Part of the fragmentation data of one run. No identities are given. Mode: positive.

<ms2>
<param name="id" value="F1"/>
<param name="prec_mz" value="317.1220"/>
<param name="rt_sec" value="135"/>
<Mz>182.0574 194.0572 178.0627 197.0791 167.0687 179.0351 192.0760 166.0630 209.0807 163.0365 181.0855 221.0859 219.0991 183.0650 152.0469 170.0542 202.0621 195.0625 207.0553 151.0369 185.0823 191.0731</Mz>
<height>100.0 70.1 45.0 41.6 39.8 37.1 32.5 23.9 21.0 20.5 19.5 17.3 16.3 15.7 14.2 14.2 14.0 13.7 13.4 13.0 13.0 12.9</height>
</ms2>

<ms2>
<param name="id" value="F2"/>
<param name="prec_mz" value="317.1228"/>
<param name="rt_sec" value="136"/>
<Mz>182.0562 194.0561 167.0699 197.0797 179.0330 178.0630 170.0558 152.0475 153.0538 235.0956 192.0764 166.0600 263.0912 139.0728 209.0806 191.0308 221.0770 191.0681 189.0531 219.0655 220.0741 181.0849</Mz>
<height>100.0 61.2 49.9 46.6 41.5 41.2 26.3 24.0 23.4 23.1 21.5 20.9 20.4 20.2 18.5 17.2 16.0 15.1 14.9 14.9 14.9 14.6</height>
</ms2>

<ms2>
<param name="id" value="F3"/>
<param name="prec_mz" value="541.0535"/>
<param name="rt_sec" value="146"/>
<Mz>156.0100 283.1502 271.0297 281.1349 181.0478 108.0442 267.1545 272.0316 265.1363 116.0281 297.1651 283.1146 269.1308 279.1242 163.0747 284.1522 339.0795 284.1148 219.1177 268.1615 283.0819 157.0479</Mz>
<height>100.0 62.9 57.6 47.6 25.2 24.5 18.9 16.3 16.1 14.2 14.2 13.5 12.1 11.9 11.4 11.2 10.7 9.8 9.6 9.6 9.6 9.1</height>
</ms2>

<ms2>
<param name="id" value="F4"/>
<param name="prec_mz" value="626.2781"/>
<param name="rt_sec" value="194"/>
<Mz>623.0304 624.0298 297.1423 541.0072 622.0402 237.0942 321.1511 343.1067 559.0046 279.1373 393.9756 542.0118 219.1117 325.1988 338.1119 218.1613 353.1013 267.1358 447.0005 99.0790 495.2189 527.1332</Mz>
<height>100.0 77.4 37.1 31.7 17.2 16.1 14.0 13.4 13.4 12.9 12.4 11.8 11.6 11.6 11.6 10.8 10.8 10.5 10.5 10.2 10.2 9.9</height>
</ms2>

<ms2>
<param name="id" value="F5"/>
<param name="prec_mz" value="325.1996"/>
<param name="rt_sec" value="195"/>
<Mz>325.1981 137.0603 181.0483 163.1112 145.0978 135.0775 151.1105 97.0616 109.0660 323.1454 175.1008 177.0589 219.1442 142.9995 145.0644 99.0434 138.0282 187.1164 277.0630 313.0637 143.0471 154.0204</Mz>
<height>100.0 36.7 22.9 13.1 12.9 12.6 12.2 11.9 11.4 10.7 9.2 9.2 9.2 8.8 8.5 8.3 8.3 8.3 8.3 8.3 8.0 8.0</height>
</ms2>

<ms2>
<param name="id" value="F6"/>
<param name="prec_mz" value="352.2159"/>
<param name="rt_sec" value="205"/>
<Mz>235.0924 352.2160 333.2037 293.1330 293.1635 175.0400 294.1782 135.0784 168.0630 277.1042 123.0403 171.1154 189.0365 179.0944 243.0522 175.1085 216.1045 236.0955 321.0951 138.1310 203.0395 269.2394</Mz>
<height>100.0 89.3 70.7 23.7 22.3 21.4 20.5 18.6 18.6 18.6 17.2 16.7 16.7 15.8 15.8 15.3 15.3 15.3 15.3 14.4 14.4 14.4</height>
</ms2>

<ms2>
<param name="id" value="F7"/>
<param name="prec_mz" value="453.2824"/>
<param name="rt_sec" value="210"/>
<Mz>453.2807 451.2648 107.0843 251.1202 303.1054 433.2185 346.0419 351.2116 125.0276 433.2557 157.1013 435.2745 262.1600 123.0426 181.0519 267.1189 436.2770 165.0894 197.0475 385.1996 96.0928 139.0431</Mz>
<height>100.0 34.6 7.3 6.8 6.4 6.2 5.8 5.7 5.6 5.5 5.4 5.4 5.0 4.8 4.8 4.8 4.8 4.5 4.4 4.4 4.2 4.2</height>
</ms2>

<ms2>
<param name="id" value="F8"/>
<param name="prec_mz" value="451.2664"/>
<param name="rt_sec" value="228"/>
<Mz>451.2653 449.2500 335.1881 151.0746 123.0776 391.2168 109.0629 173.1169 307.1999 251.1247 285.0823 221.1162 252.1245 267.1615 209.1169 209.1663 231.1222 335.1507 375.2139 433.2630 191.1063 165.0900</Mz>
<height>100.0 17.3 14.1 11.1 10.3 9.7 8.1 8.1 7.8 7.5 7.5 7.3 7.0 6.6 6.5 6.5 6.3 5.9 5.9 5.9 5.7 5.6</height>
</ms2>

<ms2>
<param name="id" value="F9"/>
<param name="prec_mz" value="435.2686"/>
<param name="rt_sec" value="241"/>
<Mz>435.2700 417.2552 433.2133 433.2580 335.1796 319.1545 237.1110 419.2773 377.2318 289.0369 175.0851 117.0752 233.1204 271.0663 85.0286 113.0572 135.1192 137.0963 303.1507 123.0452 181.0549 189.1080</Mz>
<height>100.0 16.0 13.8 11.5 11.4 8.6 8.5 8.1 7.4 5.9 5.4 5.2 5.2 5.1 5.0 5.0 5.0 5.0 5.0 4.8 4.8 4.8</height>
</ms2>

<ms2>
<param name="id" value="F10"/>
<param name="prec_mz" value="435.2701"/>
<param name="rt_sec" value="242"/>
<Mz>435.2709 317.1727 417.2618 433.2571 263.0825 319.1485 95.0850 419.2763 227.1295 377.2009 298.1269 99.0811 133.1036 209.0802 378.2398 189.0899 377.2324 131.0580 147.1173 226.0612 98.9939 141.0938</Mz>
<height>100.0 10.3 10.3 10.3 8.4 8.4 7.6 7.5 7.2 7.2 6.5 6.3 6.0 6.0 6.0 5.9 5.9 5.7 5.6 5.6 5.3 5.3</height>
</ms2>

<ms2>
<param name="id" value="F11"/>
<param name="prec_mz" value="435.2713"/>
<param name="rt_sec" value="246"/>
<Mz>435.2711 319.1489 227.1265 433.2549 245.1370 401.2184 189.1154 231.1234 433.2201 111.0782 125.0973 147.0784 377.2303 335.1841 251.1308 190.1118 361.1620 201.0470 219.2239 181.0843 97.1048 177.0961</Mz>
<height>100.0 18.2 16.2 15.0 14.9 10.1 8.4 8.4 8.4 7.9 7.0 7.0 7.0 6.6 5.8 5.7 5.4 5.2 5.2 5.1 5.0 4.9</height>
</ms2>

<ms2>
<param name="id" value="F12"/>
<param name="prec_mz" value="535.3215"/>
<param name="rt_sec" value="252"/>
<Mz>535.3214 533.3055 477.2848 126.0986 165.0919 419.2006 419.2370 161.0940 335.1840 417.2220 477.2451 184.1047 435.2328 478.2922 377.2324 171.0798 421.2587 393.2242 243.1392 517.2985 349.1443 251.0526</Mz>
<height>100.0 22.8 13.4 12.8 12.6 12.3 10.8 9.4 8.7 8.7 8.7 8.5 8.1 8.1 7.7 7.6 7.6 7.4 7.2 7.2 7.0 6.8</height>
</ms2>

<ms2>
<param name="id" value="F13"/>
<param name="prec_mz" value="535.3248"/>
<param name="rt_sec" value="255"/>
<Mz>535.3211 533.3112 533.2709 419.2360 435.2353 477.2735 517.3130 309.1651 519.3218 251.1240 309.1220 433.2460 169.1182 171.1017 167.0697 241.0170 420.2480 191.1025 427.1198 204.1137 125.0959 313.1729</Mz>
<height>100.0 29.2 18.4 15.6 15.4 14.4 13.4 12.8 12.1 10.8 10.8 10.8 10.3 10.3 10.1 10.1 10.1 9.8 9.8 9.6 9.3 9.3</height>
</ms2>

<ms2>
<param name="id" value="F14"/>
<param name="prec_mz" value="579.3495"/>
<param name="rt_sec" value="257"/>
<Mz>579.3460 577.3314 139.1135 463.2564 227.1245 111.0796 465.2824 153.0893 365.1874 323.1625 310.2264 559.3668 151.0737 421.2610 249.1474 135.0843 279.1218 447.2811 472.2215 559.3098 561.3287 123.0801</Mz>
<height>100.0 30.8 22.1 18.8 16.8 15.3 15.0 14.2 13.2 12.5 11.7 11.5 11.2 10.7 10.4 9.7 9.7 9.7 9.7 9.7 9.7 9.4</height>
</ms2>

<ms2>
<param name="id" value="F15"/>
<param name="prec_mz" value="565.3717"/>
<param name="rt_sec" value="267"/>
<Mz>565.3672 563.3542 563.3101 251.1281 97.0969 447.2628 131.0879 209.0713 470.7300 189.1075 309.1696 311.1533 387.2308 107.0493 177.0583 111.0817 123.0379 181.0775 413.2393 421.1712 265.1227 267.1167</Mz>
<height>100.0 67.5 20.2 15.0 14.7 12.1 11.6 11.6 11.2 10.0 9.7 9.7 9.7 9.0 9.0 8.8 8.8 8.8 8.3 8.3 8.1 8.1</height>
</ms2>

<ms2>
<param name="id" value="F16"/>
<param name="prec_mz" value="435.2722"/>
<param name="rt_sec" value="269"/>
<Mz>435.2705 433.2531 417.2562 231.1140 277.1690 245.0809 336.1520 110.0932 418.2386 161.0959 167.1009 375.2625 409.9787 165.1764 181.0572 191.1036 235.1419 209.0869 245.1475 249.9024 149.1341 188.9706</Mz>
<height>100.0 32.3 6.2 5.7 5.0 4.9 4.9 4.6 4.4 4.3 4.2 4.2 4.2 4.0 4.0 3.9 3.9 3.8 3.8 3.8 3.7 3.7</height>
</ms2>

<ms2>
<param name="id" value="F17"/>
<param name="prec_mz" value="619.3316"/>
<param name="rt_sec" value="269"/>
<Mz>540.0065 477.9895 393.9696 558.0184 413.9773 475.9959 619.3309 415.9701 455.9926 331.9543 457.9782 395.9667 373.9679 329.9561 617.3748 316.9399 307.1494 353.9597 309.9476 333.9492 291.9385 109.0988</Mz>
<height>100.0 43.9 34.6 27.4 25.0 22.1 18.7 18.0 15.6 14.3 11.5 9.7 8.8 8.5 8.1 8.0 7.8 7.8 7.5 7.4 7.2 7.1</height>
</ms2>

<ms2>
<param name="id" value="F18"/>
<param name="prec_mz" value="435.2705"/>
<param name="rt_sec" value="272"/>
<Mz>435.2700 433.2489 227.1222 377.1784 265.1414 267.1133 361.1889 177.0880 375.2080 125.0937 139.0760 131.0870 153.0876 245.0778 97.1028 109.1009 128.0675 149.1317 177.0244 245.1214 298.1677 416.2349</Mz>
<height>100.0 29.0 26.0 12.9 11.8 11.8 11.3 10.5 10.5 10.2 10.2 9.4 9.4 9.4 9.1 9.1 9.1 8.9 8.9 8.9 8.9 8.9</height>
</ms2>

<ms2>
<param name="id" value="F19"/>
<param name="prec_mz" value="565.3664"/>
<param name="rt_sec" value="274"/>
<Mz>565.3680 563.3517 251.1232 293.1373 349.1633 91.0576 233.1130 193.1185 229.1374 265.1400 195.1163 227.1289 391.2422 535.2756 181.0889 289.1404 379.2066 447.2637 167.1093 511.2951 124.0763 125.0944</Mz>
<height>100.0 54.4 16.5 14.9 14.1 11.8 11.8 11.3 11.0 11.0 10.5 10.5 10.5 10.2 9.9 9.9 9.9 9.9 9.7 9.7 9.4 9.4</height>
</ms2>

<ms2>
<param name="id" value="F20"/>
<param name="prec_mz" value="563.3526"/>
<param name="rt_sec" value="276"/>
<Mz>563.3534 561.3396 107.0843 561.2964 449.2784 141.0841 283.1388 251.1728 507.3376 560.3428 279.1573 435.1397 384.7776 157.0903 192.1209 511.3302 147.0814 165.0946 385.2049 411.2338 463.3062 239.1286</Mz>
<height>100.0 67.0 23.6 19.5 14.9 14.3 14.0 13.7 13.7 12.8 12.2 12.2 12.0 11.7 11.4 11.4 10.8 10.8 10.8 10.8 10.8 10.5</height>
</ms2>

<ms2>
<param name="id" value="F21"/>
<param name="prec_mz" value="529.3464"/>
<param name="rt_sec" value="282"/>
<Mz>529.3457 149.0977 151.1112 111.0810 109.1009 211.1324 125.0610 121.1020 145.0957 201.1246 428.1399 456.3712 165.0895 125.0989 222.1366 332.2423 166.0966 268.1495 333.1940 389.1928 140.0642 159.1186</Mz>
<height>100.0 15.1 14.7 12.9 12.5 12.0 11.1 10.9 10.5 10.5 10.5 10.5 10.2 9.1 9.1 8.7 8.2 8.2 8.2 8.2 8.0 8.0</height>
</ms2>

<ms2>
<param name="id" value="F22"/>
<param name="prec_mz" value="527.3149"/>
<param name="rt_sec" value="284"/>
<Mz>169.0819 95.0843 133.1000 153.0901 187.0809 135.1160 211.1207 229.1445 297.0272 187.1681 295.1185 261.1292 127.1123 348.0489 163.1149 199.1341 129.0549 193.1257 210.1091 374.1986 384.1470 111.0796</Mz>
<height>100.0 95.2 91.9 85.5 79.1 75.8 72.6 70.9 67.7 64.5 64.5 62.9 61.3 61.3 59.7 59.7 58.1 58.1 58.1 58.1 58.1 54.8</height>
</ms2>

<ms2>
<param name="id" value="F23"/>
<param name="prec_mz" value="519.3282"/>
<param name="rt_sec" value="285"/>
<Mz>519.3268 517.3094 517.2745 459.2710 461.2870 209.1115 345.2088 335.1790 345.0424 150.0963 287.9407 207.1026 213.1377 111.0775 183.0659 125.0565 169.9349 175.1245 222.1555 265.9169 285.0957 501.3188</Mz>
<height>100.0 26.1 13.6 12.5 12.2 11.6 11.3 10.0 9.8 9.5 9.3 8.2 8.2 7.9 7.9 7.7 7.7 7.7 7.7 7.7 7.7 7.7</height>
</ms2>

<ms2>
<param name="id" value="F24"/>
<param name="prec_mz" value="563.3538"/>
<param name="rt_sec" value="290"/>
<Mz>563.3538 561.3387 545.3447 225.0800 159.1116 445.2635 267.1623 224.0742 249.1422 335.1562 293.2366 199.0953 229.1525 314.9305 463.6578 543.3369 119.0464 201.0582 227.1310 234.1262 494.2750 524.3025</Mz>
<height>100.0 28.2 11.7 10.9 10.7 10.2 10.0 9.5 9.5 9.5 9.2 9.0 9.0 9.0 9.0 9.0 8.8 8.8 8.8 8.8 8.8 8.8</height>
</ms2>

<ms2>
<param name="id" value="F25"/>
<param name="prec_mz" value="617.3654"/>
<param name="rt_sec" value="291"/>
<Mz>617.3627 558.0106 228.1317 251.1237 416.2608 455.9918 243.1423 475.2603 319.1856 161.0942 95.0862 215.1415 251.1570 125.0588 107.0877 208.1423 489.2060 503.2250 503.2891 615.3362 365.1824 459.2217</Mz>
<height>100.0 69.7 61.8 56.2 51.7 50.6 48.3 47.2 46.1 45.0 43.8 43.8 43.8 42.7 41.6 41.6 41.6 41.6 41.6 41.6 40.5 40.5</height>
</ms2>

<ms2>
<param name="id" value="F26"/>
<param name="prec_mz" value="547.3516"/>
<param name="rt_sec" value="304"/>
<Mz>545.3437 544.3312 529.3484 179.1025 193.1218 191.1015 293.1989 355.1943 97.0985 207.0661 159.1286 258.1865 351.2513 125.0964 194.1253 357.2239 371.2036 375.2200 480.2963 151.0713 176.1247 263.0894</Mz>
<height>100.0 74.3 68.2 66.7 65.1 63.6 62.1 60.6 59.1 57.6 54.5 54.5 54.5 53.0 53.0 53.0 53.0 53.0 53.0 51.5 51.5 51.5</height>
</ms2>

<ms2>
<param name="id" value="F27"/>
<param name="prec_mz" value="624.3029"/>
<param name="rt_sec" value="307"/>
<Mz>622.0281 540.0057 477.9899 558.0162</Mz>
<height>100.0 17.2 8.0 7.1</height>
</ms2>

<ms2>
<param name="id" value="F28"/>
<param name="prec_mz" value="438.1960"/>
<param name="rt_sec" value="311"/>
<Mz>438.1953 436.2682 141.0557 303.1213 95.0512 155.1098 252.0383 347.2172 177.1172 369.2456 175.1219 111.0481 133.1035 189.0965 276.1753 125.0954 435.2822</Mz>
<height>100.0 23.7 16.3 14.5 13.1 13.1 12.8 12.8 12.1 12.1 11.7 10.6 10.6 10.6 10.6 9.2 9.2</height>
</ms2>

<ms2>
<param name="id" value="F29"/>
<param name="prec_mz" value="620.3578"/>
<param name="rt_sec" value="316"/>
<Mz>540.0068 393.9705 477.9887 227.1293 558.0173 541.0097 455.9881 331.9527 475.9922 371.9729 415.9707 373.9574 290.9244 413.9777 351.9598 457.9874 416.9619 309.9524 353.9568 397.2195 456.9884 125.0958</Mz>
<height>100.0 45.9 35.7 23.5 21.8 20.9 18.8 15.2 14.4 14.1 13.9 13.7 13.5 11.7 11.5 11.4 11.2 10.8 10.4 9.9 9.6 8.4</height>
</ms2>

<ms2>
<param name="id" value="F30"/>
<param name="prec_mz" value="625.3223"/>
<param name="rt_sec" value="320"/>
<Mz>622.0290 623.0340 625.3197 540.0062 558.0197 477.9939 437.2145 287.9465 623.2936 227.1265</Mz>
<height>100.0 25.6 23.0 14.0 7.9 7.5 6.9 5.3 5.2 4.1</height>
</ms2>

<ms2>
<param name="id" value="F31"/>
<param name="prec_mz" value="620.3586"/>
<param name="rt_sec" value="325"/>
<Mz>540.0060 558.0165 477.9902 455.9885 331.9532 393.9725 475.9909 415.9706 415.2267 351.9530 287.9453 125.9910 329.9523 479.0015 414.9641 289.9467 227.1295 353.9575 395.9640 168.0048 189.0966 245.9366</Mz>
<height>100.0 35.7 34.6 30.3 27.5 24.4 22.0 14.6 14.3 13.8 12.4 11.4 11.4 11.1 10.8 9.9 9.4 9.4 8.8 8.5 8.5 8.5</height>
</ms2>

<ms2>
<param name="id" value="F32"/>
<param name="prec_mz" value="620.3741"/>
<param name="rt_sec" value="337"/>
<Mz>540.0063 477.9889 558.0144 227.1268 455.9844 475.9914 415.9748 393.9741 413.9767 349.9634 541.0046 397.2216 331.9535 289.9422 457.9975 311.9471 352.9641 494.0067 312.9377 476.9921 224.9781 456.9933</Mz>
<height>100.0 72.0 55.0 32.6 26.5 24.2 23.7 18.3 17.5 16.0 15.0 14.8 12.9 11.2 11.0 9.6 9.6 9.2 9.1 9.1 8.9 8.9</height>
</ms2>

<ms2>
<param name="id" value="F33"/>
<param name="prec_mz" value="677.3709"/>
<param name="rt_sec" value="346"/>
<Mz>677.3714 133.0907 137.1328 515.3191 245.1396 167.1079 597.3875 145.1012 204.0909 227.1330 173.1168 184.0740 111.0789 136.0698 193.0549 264.2082 392.2668 566.0262 135.0791 138.1381 185.1275 165.0863</Mz>
<height>100.0 17.8 17.3 16.7 13.9 13.1 12.6 12.3 12.3 11.8 11.0 10.7 9.9 9.7 9.7 9.7 9.7 9.7 9.4 9.4 9.4 9.2</height>
</ms2>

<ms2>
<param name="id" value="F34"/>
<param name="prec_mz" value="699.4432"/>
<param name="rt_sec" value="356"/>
<Mz>699.4406 605.4183 697.4017 179.1051 697.4254 379.2153 308.1917 138.0514 189.1228 233.1458 355.0946 361.1659 107.0862 125.1010 209.1191 318.1650 395.1591 696.4883 100.0447 363.2087 415.2330 538.2696</Mz>
<height>100.0 12.2 7.4 5.9 5.6 5.3 5.2 5.1 5.1 5.1 5.1 4.9 4.8 4.6 4.5 4.5 4.5 4.5 4.4 4.4 4.4 4.4</height>
</ms2>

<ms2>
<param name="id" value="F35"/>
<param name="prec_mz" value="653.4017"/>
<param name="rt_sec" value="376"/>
<Mz>653.4064 609.3569 227.1264 159.1186 651.3641 651.4170 133.1012 465.2994 319.2248 209.1145 171.1011 251.1112 166.9987 350.0731 635.3945 191.1454 261.1583 315.0789 209.0685 157.0920 650.4113 161.1346</Mz>
<height>100.0 18.0 14.6 14.4 14.1 13.3 12.4 12.4 11.9 11.6 11.0 10.8 10.2 10.2 10.2 9.9 9.4 9.4 9.1 8.8 8.8 8.6</height>
</ms2>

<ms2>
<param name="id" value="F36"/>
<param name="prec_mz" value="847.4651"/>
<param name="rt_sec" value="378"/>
<Mz>847.4672 831.4142 227.1273 245.1362 163.1099 191.1130 591.2318 484.3757 659.3543 184.0733 129.0942 269.1577 246.1396 119.0877 228.1338 247.2369 315.1907 433.2311 592.1864 215.9690 828.4825 592.2229</Mz>
<height>100.0 7.2 5.4 4.6 4.5 4.4 4.1 4.0 3.8 3.7 3.4 3.4 3.3 3.2 3.2 3.2 3.2 3.2 3.1 3.0 3.0 2.9</height>
</ms2>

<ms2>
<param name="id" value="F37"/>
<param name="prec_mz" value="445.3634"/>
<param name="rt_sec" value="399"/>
<Mz>443.3334 133.0644</Mz>
<height>100.0 5.7</height>
</ms2>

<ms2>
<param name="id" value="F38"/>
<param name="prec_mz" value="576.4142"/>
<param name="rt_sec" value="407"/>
<Mz>576.4169 137.1289 296.2554 95.0726 195.1803 309.2452 251.0875 147.1152 245.1776 313.1623 315.2627 378.0492 335.2472 384.2816 446.2220 227.1322 189.1097 313.2721 573.3745</Mz>
<height>100.0 6.6 6.4 6.1 6.0 6.0 5.8 5.6 5.6 5.6 5.0 5.0 4.8 4.8 4.8 4.7 4.2 3.9 3.5</height>
</ms2>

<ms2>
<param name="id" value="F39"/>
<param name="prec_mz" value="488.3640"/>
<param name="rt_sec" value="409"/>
<Mz>488.3622 175.1326 314.2878 361.2233 121.0648 189.1607 219.1060 310.1812 109.0635 236.1327</Mz>
<height>100.0 4.1 4.0 4.0 3.8 3.8 3.8 3.8 3.2 2.9</height>
</ms2>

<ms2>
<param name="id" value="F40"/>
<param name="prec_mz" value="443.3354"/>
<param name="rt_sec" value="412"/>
<Mz>443.3324 333.1634 81.1029 168.1071 151.0787 163.1378 183.1819 229.1947 121.1031 190.0123 207.0949 245.1464 287.1472 301.2949 394.2139 328.1819 383.3394 107.0836 191.1777 161.0945 149.1316</Mz>
<height>100.0 7.0 6.7 6.0 5.8 5.8 5.7 5.5 5.3 5.3 5.3 5.2 5.2 5.2 5.2 5.0 5.0 4.8 4.3 4.0 3.5</height>
</ms2>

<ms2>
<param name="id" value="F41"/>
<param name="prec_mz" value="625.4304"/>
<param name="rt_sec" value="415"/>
<Mz>622.0281 623.0286 540.0120 541.0102 273.1781 477.9841 475.9932 622.9467 558.0257 415.9741 332.9495 89.0582 319.2070 265.1707 289.9435 211.0931 373.9612 525.3108 457.9871 623.4112 251.0971 373.2709</Mz>
<height>100.0 48.7 21.9 10.2 7.9 7.7 7.1 6.3 6.2 5.6 5.1 4.9 4.9 4.8 4.8 4.7 4.7 4.6 4.5 4.5 4.4 4.4</height>
</ms2>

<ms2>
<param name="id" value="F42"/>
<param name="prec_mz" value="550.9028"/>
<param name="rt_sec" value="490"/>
<Mz>117.0917 549.3756 173.1536 174.1556 115.1143 430.2778 233.1768 267.1234 197.1135 280.1948 107.0844 123.0428 174.1349 282.1449 151.1500 234.1844 331.2126 503.3481 413.1792 433.2856 207.0752 253.0324</Mz>
<height>100.0 85.4 76.7 54.4 46.6 45.6 41.8 36.9 35.9 35.9 34.0 34.0 34.0 34.0 33.0 33.0 33.0 33.0 32.0 32.0 30.1 30.1</height>
</ms2>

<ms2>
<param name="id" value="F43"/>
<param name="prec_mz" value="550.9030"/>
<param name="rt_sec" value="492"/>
<Mz>548.3541 205.0825 115.1119 173.1500 549.3778 169.1210 311.2183 371.2296 429.2816 142.9368 231.1982 364.3110 337.2672 175.1353 332.2499 121.0649 97.1029 291.1265 427.3285 139.0738 191.0746 281.8439</Mz>
<height>100.0 73.1 65.8 54.9 54.9 50.0 50.0 50.0 48.8 46.3 46.3 46.3 45.1 43.9 43.9 42.7 41.5 41.5 40.2 39.0 39.0 39.0</height>
</ms2>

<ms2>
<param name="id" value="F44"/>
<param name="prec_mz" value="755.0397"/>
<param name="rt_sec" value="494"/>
<Mz>175.1325 117.0912 751.4993 389.2463 313.1985 233.1791 407.3012 244.1593 291.2146 215.1661 236.9750 579.4000 186.1204 465.3194 109.0553 168.9605 177.1237 115.0707 142.9497 159.1339 448.0587 729.9115</Mz>
<height>100.0 80.3 42.8 39.5 38.8 37.5 32.2 29.0 27.0 26.3 25.7 25.0 24.3 23.7 23.0 23.0 23.0 22.4 22.4 22.4 22.4 22.4</height>
</ms2>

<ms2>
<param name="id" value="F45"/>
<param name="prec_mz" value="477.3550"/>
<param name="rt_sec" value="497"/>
<Mz>477.3536 475.3545 170.9803 95.0805 125.0967 155.0182 185.8927 200.1614 251.0972 181.0826 362.1895 474.2930</Mz>
<height>100.0 13.8 8.6 7.9 7.6 7.4 7.2 7.2 7.2 6.2 5.7 5.5</height>
</ms2>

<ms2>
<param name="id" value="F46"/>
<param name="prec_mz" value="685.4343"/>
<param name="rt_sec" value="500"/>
<Mz>685.4332 125.0969 227.1283 87.0440 497.2728 440.2131 553.3372 213.1079 496.2623 683.4467 608.4036 683.5179 91.0521 215.1303 255.0799 317.1438 173.0780 189.1093 358.2965 151.0864 175.1407 177.1070</Mz>
<height>100.0 6.2 5.9 4.5 4.1 3.5 3.2 2.9 2.9 2.8 2.6 2.6 2.6 2.6 2.6 2.6 2.5 2.5 2.3 2.3 2.3 2.3</height>
</ms2>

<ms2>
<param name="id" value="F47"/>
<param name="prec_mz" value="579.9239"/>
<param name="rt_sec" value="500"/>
<Mz>173.1522 371.2432 115.1117 174.1591 496.3864 175.1308 117.0918 429.2948 487.3378 97.0618 578.4104 447.2856 506.3389 265.2555 505.3311 189.1227 233.1168 327.4002 345.2763 193.0886 337.1635 349.1689</Mz>
<height>100.0 75.0 70.2 65.5 61.9 60.7 53.6 50.0 48.8 46.4 45.2 44.0 44.0 42.8 42.8 41.7 41.7 41.7 41.7 40.5 40.5 40.5</height>
</ms2>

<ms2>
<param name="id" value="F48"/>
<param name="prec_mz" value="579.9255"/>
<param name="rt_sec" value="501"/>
<Mz>173.1537 115.1107 231.2006 371.2376 349.2548 311.2215 211.0973 164.9186 176.1332 505.3469 545.3640 503.3564 577.4099 578.4164 291.2119 115.0767 233.1467 429.2852 577.4986 102.0589 109.0658 173.1300</Mz>
<height>100.0 70.3 59.5 48.0 38.5 37.2 34.5 33.1 31.7 31.1 29.7 28.4 28.4 26.4 25.7 25.0 25.0 25.0 25.0 24.3 24.3 24.3</height>
</ms2>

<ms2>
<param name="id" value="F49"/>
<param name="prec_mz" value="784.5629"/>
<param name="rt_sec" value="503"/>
<Mz>117.0899 124.0861 273.1852 313.1891 233.1724 505.3302 175.1335 215.1458 545.3678 331.2090 125.0911 149.1052 313.2425 371.2408 447.2840 157.1180 167.0684 182.0895 407.2996 769.6736 97.0637 323.1439</Mz>
<height>100.0 50.5 35.4 35.4 33.3 29.3 25.8 24.7 24.7 21.2 20.7 20.2 20.2 19.7 19.7 19.2 19.2 19.2 19.2 18.7 18.2 18.2</height>
</ms2>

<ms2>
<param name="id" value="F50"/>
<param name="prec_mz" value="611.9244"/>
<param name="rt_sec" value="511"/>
<Mz>611.9244 173.1531 429.2827 369.2624 117.0895 257.1511 115.1109 562.4047 543.3819 197.0770 170.0857 411.3587 189.1093 428.3763 437.2452 378.8786 429.1457 183.0931 184.0698 588.8959 609.4973 120.0546</Mz>
<height>100.0 11.7 8.9 8.0 7.9 7.4 6.0 5.8 5.5 4.8 4.7 4.7 4.6 4.6 4.4 4.3 4.2 4.1 4.1 4.1 4.1 4.0</height>
</ms2>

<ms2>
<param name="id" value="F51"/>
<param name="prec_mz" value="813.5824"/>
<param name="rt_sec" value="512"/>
<Mz>233.1750 175.1331 117.0897 389.2473 234.1812 291.2166 447.2898 429.2903 430.2892 737.5032 157.0996 329.1245 215.1424 505.3330 639.4876 432.3323 810.5516 174.0616 313.2752 459.2348 151.1107 198.9939</Mz>
<height>100.0 71.0 62.9 41.4 37.0 35.8 33.3 31.5 30.9 30.2 28.4 25.9 25.3 24.7 24.1 23.5 23.5 22.8 22.8 22.2 21.6 21.6</height>
</ms2>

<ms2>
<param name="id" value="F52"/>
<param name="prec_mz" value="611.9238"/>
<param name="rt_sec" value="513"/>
<Mz>611.9254 429.2981 486.3405 563.4002 173.1548 609.9233 293.1684 163.1099 401.2078 412.3776 430.2890 195.1082 95.0843 326.2188 149.0539 592.3851 329.1751 369.2625 559.3826 610.4055 263.2285 403.2407</Mz>
<height>100.0 12.3 12.0 11.4 9.8 9.6 9.4 8.5 8.5 8.3 8.3 8.0 7.8 7.8 7.6 7.6 7.4 7.4 7.4 7.4 7.1 7.1</height>
</ms2>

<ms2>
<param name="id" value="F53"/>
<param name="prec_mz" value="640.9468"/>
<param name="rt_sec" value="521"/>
<Mz>640.9463 173.1540 369.2619 115.1114 231.1914 181.0805 209.0798 429.2803 303.1926 311.3016 411.3608 445.3008 447.2915 387.2674 299.2524 570.3423 111.0864 317.0869 637.4876</Mz>
<height>100.0 18.4 7.5 7.2 7.2 6.6 5.7 5.6 5.1 4.5 4.5 4.5 4.5 4.4 4.0 4.0 3.9 3.9 3.9</height>
</ms2>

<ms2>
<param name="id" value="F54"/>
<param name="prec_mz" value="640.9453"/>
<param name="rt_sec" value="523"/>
<Mz>640.9439 173.1510 183.0633 389.2385 387.2112 637.4355 293.1513 331.1818 455.1977 201.1684 203.0993 251.1272 279.2351 111.1135 275.1636 284.2726 313.2001 415.2416 169.1286 195.1386 209.0828 338.2110</Mz>
<height>100.0 9.6 8.6 8.5 6.2 6.1 5.8 5.5 5.5 5.2 5.1 5.1 5.1 4.9 4.9 4.9 4.9 4.9 4.8 4.8 4.8 4.8</height>
</ms2>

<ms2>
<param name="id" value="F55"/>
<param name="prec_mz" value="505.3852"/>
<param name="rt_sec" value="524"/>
<Mz>505.3824 279.1583 293.1340 490.0780 503.2892 121.1019 139.0665 149.0996 460.3151 252.8734 373.1628 371.1922 175.0664 173.0751 205.0837</Mz>
<height>100.0 11.0 9.1 9.1 8.9 8.4 8.2 7.9 7.9 7.7 7.7 7.4 7.2 5.8 5.8</height>
</ms2>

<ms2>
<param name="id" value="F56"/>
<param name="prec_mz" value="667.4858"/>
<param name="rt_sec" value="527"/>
<Mz>173.1525 117.0891 429.2814 665.5599 231.2039 225.1396 371.2406 664.4841 415.2901 115.1119 311.2966 665.4437 239.1377 188.1338 249.2048 311.2138 619.4356 199.1734 237.1156 193.1546 235.2365 369.2302</Mz>
<height>100.0 42.1 27.8 25.0 23.6 21.8 21.8 21.8 21.3 20.4 20.4 20.4 19.9 19.4 18.1 18.1 18.1 17.6 17.6 17.1 17.1 17.1</height>
</ms2>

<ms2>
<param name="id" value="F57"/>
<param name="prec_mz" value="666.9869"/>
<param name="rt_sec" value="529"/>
<Mz>173.1542 117.0903 115.1120 545.3632 231.1956 427.3089 233.1734 663.4806 115.0825 311.2184 119.0876 440.2057 369.2599 387.2759 313.2750 664.4559 445.2633 601.3867 371.2389 311.2961 601.4368 234.1724</Mz>
<height>100.0 51.1 47.1 38.6 35.4 33.6 30.9 30.9 26.9 26.9 26.5 25.6 25.1 24.7 23.8 22.4 21.5 21.5 20.6 20.2 19.3 18.8</height>
</ms2>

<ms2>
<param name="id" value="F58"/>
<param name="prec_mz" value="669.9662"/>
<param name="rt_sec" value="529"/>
<Mz>669.9662 173.1526 115.1134 387.2647 401.2235 429.2816 249.1085 177.1278 667.5376 369.2635 371.2383 255.0856 339.2371 314.1935 175.1365 250.1165 445.3206 469.3913 621.4102 227.1985 239.1377 281.2285</Mz>
<height>100.0 10.8 6.4 5.5 4.1 4.1 3.9 3.6 3.6 3.5 3.5 3.2 3.1 3.0 2.9 2.9 2.9 2.9 2.9 2.8 2.8 2.8</height>
</ms2>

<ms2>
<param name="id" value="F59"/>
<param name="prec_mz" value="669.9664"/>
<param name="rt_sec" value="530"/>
<Mz>669.9672 233.1731 173.1567 429.2865 133.0876 135.1023 313.1968 487.3336 668.4654 217.1577 427.2981 111.0399 162.9880 385.2018 149.8819 229.2040 409.2700 621.4129 146.0882 87.0420 231.1967 486.3521</Mz>
<height>100.0 6.9 6.9 5.4 4.6 4.1 3.9 3.6 3.6 3.6 3.6 3.5 3.3 3.3 3.2 3.1 3.1 3.1 3.1 3.0 2.9 2.9</height>
</ms2>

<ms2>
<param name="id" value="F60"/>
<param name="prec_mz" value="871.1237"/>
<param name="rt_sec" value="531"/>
<Mz>117.0915 175.1325 233.1746 313.2009 118.0946 621.4121 115.0749 737.5136 273.1802 505.3434 719.4897 147.0462 331.2119 240.0968 869.5897 737.4766 255.1495 563.3730 232.1712 670.9478 860.1985 191.1315</Mz>
<height>100.0 97.4 76.8 36.2 34.0 28.8 28.1 24.4 22.9 19.9 19.6 18.8 18.8 17.3 16.6 16.2 15.9 15.5 14.8 14.8 14.8 14.4</height>
</ms2>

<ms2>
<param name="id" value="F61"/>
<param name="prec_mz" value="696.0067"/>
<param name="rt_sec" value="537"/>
<Mz>173.1519 115.1120 175.1324 231.1952 389.2493 117.0893 680.4874 149.1025 174.1578 427.3049 387.2703 418.3273 161.0944 233.1065 365.1967 411.1894 445.2567 125.0566 232.2074 312.2175 505.3614 125.0966</Mz>
<height>100.0 87.6 78.5 62.0 51.2 46.3 45.5 43.0 41.3 40.5 39.7 39.7 37.2 37.2 37.2 35.5 35.5 34.7 32.2 32.2 32.2 31.4</height>
</ms2>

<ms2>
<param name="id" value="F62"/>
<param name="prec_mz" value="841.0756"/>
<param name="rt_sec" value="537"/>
<Mz>87.0432 117.0902 175.1319 203.1279 708.4664 233.1761 99.0791 253.2158 261.1691 363.9229 673.4614 417.2384 399.2315 839.3917 159.1362 191.1254 287.6841 615.4934 621.4164 261.3127 839.4839 838.6086</Mz>
<height>100.0 58.8 49.5 45.8 28.2 26.4 21.8 21.3 20.8 20.4 20.4 19.9 19.4 19.4 19.0 19.0 19.0 19.0 19.0 18.5 18.5 18.1</height>
</ms2>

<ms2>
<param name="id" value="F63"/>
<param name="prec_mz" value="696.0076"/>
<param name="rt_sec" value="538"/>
<Mz>173.1526 115.1115 231.1964 369.2591 173.1257 310.3108 117.0899 97.0998 151.1130 429.2767 487.3199 693.3618 562.4156 118.0944 371.2437 223.1332 233.1754 174.1545 311.2211 505.3357 485.3473 153.0924</Mz>
<height>100.0 52.1 46.0 25.5 19.4 17.2 16.4 15.6 15.6 14.2 14.2 14.2 14.0 13.7 12.9 12.6 12.6 12.4 12.4 12.4 11.8 11.6</height>
</ms2>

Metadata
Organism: Homo sapiens
Mass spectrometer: maXis
Side: Right
Material: face skin swab
Clinical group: transplant recipients, chronic illness
Extract: methanol 100%
Method: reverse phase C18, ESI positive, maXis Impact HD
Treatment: immunosuppressant therapy after organ transplant
Time: clinic visit
Data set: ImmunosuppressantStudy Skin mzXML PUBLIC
